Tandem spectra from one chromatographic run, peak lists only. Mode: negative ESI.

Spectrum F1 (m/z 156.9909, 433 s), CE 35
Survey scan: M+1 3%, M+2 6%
59.013   100

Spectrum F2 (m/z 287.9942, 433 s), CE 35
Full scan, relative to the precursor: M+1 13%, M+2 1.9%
59.013   100
143.951   3

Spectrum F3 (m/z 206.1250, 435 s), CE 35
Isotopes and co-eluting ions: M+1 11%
59.013   11
124.121   100

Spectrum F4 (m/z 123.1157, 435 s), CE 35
40.750   2
43.415   2
43.687   2
46.481   2
51.037   2
53.920   2
54.617   2
54.810   2
81.631   2
84.837   2
123.115   100

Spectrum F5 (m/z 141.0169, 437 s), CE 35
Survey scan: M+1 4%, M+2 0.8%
59.013   90
60.017   100

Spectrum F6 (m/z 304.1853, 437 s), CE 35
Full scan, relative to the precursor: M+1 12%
59.013   100
124.121   6
141.016   49

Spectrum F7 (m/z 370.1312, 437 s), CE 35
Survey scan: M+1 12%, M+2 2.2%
59.013   10
124.121   100
141.016   8
206.124   30

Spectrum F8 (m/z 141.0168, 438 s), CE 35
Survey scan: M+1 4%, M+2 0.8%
59.013   95
60.017   12
61.018   100

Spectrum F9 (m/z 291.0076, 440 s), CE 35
59.013   100
127.001   56
141.016   25

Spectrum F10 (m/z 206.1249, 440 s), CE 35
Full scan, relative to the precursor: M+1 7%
59.013   10
124.121   100

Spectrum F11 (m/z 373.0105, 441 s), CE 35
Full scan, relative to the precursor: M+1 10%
59.013   70
127.001   100
141.016   75

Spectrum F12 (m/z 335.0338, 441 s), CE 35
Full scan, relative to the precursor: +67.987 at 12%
59.013   4
89.024   100
171.027   20

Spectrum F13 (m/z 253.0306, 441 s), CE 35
59.013   5
89.024   100
171.027   3

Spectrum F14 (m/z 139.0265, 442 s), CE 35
41.998   100
73.907   39
107.104   37
108.965   35
123.935   41

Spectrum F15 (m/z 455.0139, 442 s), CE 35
59.013   50
127.001   99
141.016   100
209.003   6
223.019   4
291.006   4

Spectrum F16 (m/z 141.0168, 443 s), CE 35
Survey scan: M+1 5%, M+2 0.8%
59.013   100

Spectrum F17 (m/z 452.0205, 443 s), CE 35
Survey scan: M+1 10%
59.013   4
124.007   100
124.121   7
141.016   7
206.010   27
206.124   6

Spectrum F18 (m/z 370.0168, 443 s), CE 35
59.013   3
124.007   100
124.121   13
206.010   7
206.124   4

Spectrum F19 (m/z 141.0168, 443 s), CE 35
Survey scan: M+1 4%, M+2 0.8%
59.013   100
60.017   96

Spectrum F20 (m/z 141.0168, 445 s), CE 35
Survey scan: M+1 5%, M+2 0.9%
59.013   100
60.017   10
61.018   95
71.013   4

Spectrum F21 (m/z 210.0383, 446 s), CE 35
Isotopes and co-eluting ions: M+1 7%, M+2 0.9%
128.035   100

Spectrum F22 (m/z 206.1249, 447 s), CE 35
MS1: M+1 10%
41.998   3
59.013   11
79.957   7
124.007   10
124.121   100

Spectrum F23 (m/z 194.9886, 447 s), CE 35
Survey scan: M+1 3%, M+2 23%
59.013   43
68.995   100
101.002   14
112.985   22

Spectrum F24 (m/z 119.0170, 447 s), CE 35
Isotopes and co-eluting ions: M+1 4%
59.013   100

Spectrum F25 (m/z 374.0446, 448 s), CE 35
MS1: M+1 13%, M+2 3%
128.035   100
210.038   15

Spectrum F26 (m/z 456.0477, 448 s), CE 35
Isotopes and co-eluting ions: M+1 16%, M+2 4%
128.035   100
150.017   4
210.038   45
232.019   5

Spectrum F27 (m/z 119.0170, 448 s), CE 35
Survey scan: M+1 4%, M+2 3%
59.013   16
61.018   15
77.054   100
102.027   4

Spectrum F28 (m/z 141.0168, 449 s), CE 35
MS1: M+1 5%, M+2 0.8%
59.013   100

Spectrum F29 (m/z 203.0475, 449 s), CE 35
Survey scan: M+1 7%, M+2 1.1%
77.054   100
102.027   5
121.044   66

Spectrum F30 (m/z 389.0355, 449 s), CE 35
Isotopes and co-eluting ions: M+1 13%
59.013   5
143.026   100
225.029   50
307.033   3

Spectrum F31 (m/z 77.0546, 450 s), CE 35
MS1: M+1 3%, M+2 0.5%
59.013   77
77.054   100

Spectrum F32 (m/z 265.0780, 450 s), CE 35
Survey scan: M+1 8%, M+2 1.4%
77.054   54
102.027   5
121.044   100

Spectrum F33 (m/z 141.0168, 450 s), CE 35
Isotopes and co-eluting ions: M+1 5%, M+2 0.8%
59.013   98
60.017   100

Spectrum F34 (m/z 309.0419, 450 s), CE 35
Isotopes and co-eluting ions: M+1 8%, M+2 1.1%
77.054   6
123.003   5
143.026   100
240.048   4
309.041   9

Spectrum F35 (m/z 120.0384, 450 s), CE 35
59.013   99
60.017   100
76.048   6

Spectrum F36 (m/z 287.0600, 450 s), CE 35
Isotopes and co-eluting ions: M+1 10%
59.013   11
77.054   45
102.027   5
121.044   100
143.026   4

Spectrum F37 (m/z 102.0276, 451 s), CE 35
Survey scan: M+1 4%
41.998   100
59.013   7

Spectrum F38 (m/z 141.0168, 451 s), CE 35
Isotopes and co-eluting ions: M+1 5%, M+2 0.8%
59.013   100
60.017   11
61.018   92

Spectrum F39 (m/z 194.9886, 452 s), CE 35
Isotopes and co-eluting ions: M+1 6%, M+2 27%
59.013   41
68.995   100
101.002   14
112.985   25

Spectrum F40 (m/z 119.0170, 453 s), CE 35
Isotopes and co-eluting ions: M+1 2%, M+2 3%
59.013   100

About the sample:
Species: Homo sapiens
MS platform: Thermo Orbitrap Fusion Lumos Tribrid
Sample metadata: time: day 28 after CAR T infusion; material: bone marrow serum; method: HILIC negative; clinical group: leukemia, long-term responder to CD19 CAR T therapy; treatment: CD19 CAR T cell therapy; outcome: Long-term responders
Study: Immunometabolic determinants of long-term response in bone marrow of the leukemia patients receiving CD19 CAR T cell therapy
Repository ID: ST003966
